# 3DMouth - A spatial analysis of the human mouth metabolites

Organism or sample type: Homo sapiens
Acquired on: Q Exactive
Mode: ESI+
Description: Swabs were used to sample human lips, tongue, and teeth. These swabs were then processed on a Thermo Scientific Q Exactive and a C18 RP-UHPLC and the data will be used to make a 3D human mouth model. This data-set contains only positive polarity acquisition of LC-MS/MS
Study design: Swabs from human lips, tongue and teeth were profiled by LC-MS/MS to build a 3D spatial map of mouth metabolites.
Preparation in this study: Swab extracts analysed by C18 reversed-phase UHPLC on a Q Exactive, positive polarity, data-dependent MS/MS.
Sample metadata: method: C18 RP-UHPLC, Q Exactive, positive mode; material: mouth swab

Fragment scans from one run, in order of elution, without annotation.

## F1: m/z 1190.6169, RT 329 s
            mz norm. int. (%)
      155.0701            100
      173.0807             31
      217.1067             22
      111.0442             17
       89.0601             11
       83.0496              8
      156.0735              7
      261.1328              7
      137.0596              6
      199.0963              6
      133.0858              5
      129.0546              5
      127.0753              5
      433.2065              5
      389.1801              4
      181.0857              3
      109.0649              3
      113.0598              3

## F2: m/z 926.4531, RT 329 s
            mz norm. int. (%)
      155.0700            100
      173.0806             24
      217.1067             22
      111.0442             15
      156.0734              9
       83.0496              6
      909.4314              6
      433.2062              5
      127.0754              4
      389.1800              4
      129.0546              4
      261.1328              4
      910.4350              4
      865.4045              4
      199.0962              3
      218.1101              3
      866.4066              2
      174.0840              2

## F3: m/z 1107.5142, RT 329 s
            mz norm. int. (%)
     1107.5176            100
      155.0723              9
      242.2839              8
      200.2402              7
      243.2913              3
      173.0826              3
      217.1081              2
       89.0608              1
       83.0501              1
      156.0752              1
      101.0607              1
      111.0454              1
      149.0726              1
      157.0784              1

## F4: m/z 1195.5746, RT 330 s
            mz norm. int. (%)
     1195.5708            100
      155.0701             29
      173.0828             10
      149.0724              9
      217.1093              6
      313.2229              5
      259.1107              4
      156.0747              4
      193.0988              4
      111.0451              3
      528.8581              3
      617.0414              3
       94.0529              3
      213.1047              3
      219.0784              2
      123.0924              2
      252.9822              2

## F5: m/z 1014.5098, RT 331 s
            mz norm. int. (%)
      155.0701            100
      173.0807             30
      217.1067             22
      111.0442             17
      156.0757              8
       83.0505              7
      389.1803              5
      261.1330              5
      129.0546              5
       89.0601              5
      433.2057              4
      199.0964              4
      127.0754              4
      137.0596              3
      997.4814              3
      174.0844              2
      113.0599              2
      101.0601              2

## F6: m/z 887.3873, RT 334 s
            mz norm. int. (%)
      887.3868            100
      155.0723              1

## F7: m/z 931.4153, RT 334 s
            mz norm. int. (%)
      931.4135            100
      155.0702             26
      217.1069              9
      173.0832              9
      111.0457              7
      156.0757              5
      219.0801              5
      270.3201              4
      129.0561              3
       83.0502              3
      433.2128              2
       89.0609              2
      218.1126              2
      174.0860              1
      175.0874              1
      101.0608              1
      187.0980              1
       92.9280              1

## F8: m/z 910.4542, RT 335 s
            mz norm. int. (%)
      155.0701            100
      173.0807             24
      217.1068             22
      111.0443             16
      156.0736             12
      865.4060              8
      433.2066              7
       83.0496              6
      129.0546              5
      389.1796              5
      261.1330              4
      127.0769              4
      866.4079              4
      199.0965              3
      218.1102              3
      910.4500              3
      174.0845              2
      101.0601              2

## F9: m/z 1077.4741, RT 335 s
            mz norm. int. (%)
      155.0701            100
      219.0762             35
      259.1073             31
      149.0708             31
      217.1068             30
      173.0808             26
      193.0970             24
      111.0442             22
      365.1701             18
      433.2062              9
      241.0966              8
      175.0866              8
      303.1332              8
      156.0735              8
      231.1125              8
       83.0496              7
      261.1329              6
      213.1019              6

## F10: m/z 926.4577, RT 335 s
            mz norm. int. (%)
      155.0701            100
      173.0807             30
      217.1068             30
      111.0443             18
      433.2066             12
      156.0736              7
      389.1799              7
      261.1329              6
       83.0496              6
      129.0546              6
      199.0963              5
      127.0754              4
      649.3068              3
      909.4312              3
      865.4034              3
      101.0601              3
      401.1806              3
      218.1101              2

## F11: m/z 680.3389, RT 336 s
            mz norm. int. (%)
      155.0701            100
      217.1068             41
      173.0807             31
      101.0612             26
      113.0612             25
      111.0443             24
      219.0762             11
      149.0708             11
      103.0756              9
       89.0601              9
      156.0737              8
      433.2064              8
      129.0546              8
      261.1372              8
      208.1015              7
       83.0505              7
      389.1806              5
      127.0755              5

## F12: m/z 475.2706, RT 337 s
            mz norm. int. (%)
      123.0917            100
      123.0825             21
      149.0708             13
      155.0701             11
      271.1437              8
      124.0952              8
      108.0685              5
      106.0654              4
      173.0807              4
      475.2677              3
      217.1069              3
      111.0442              2
      327.2060              2
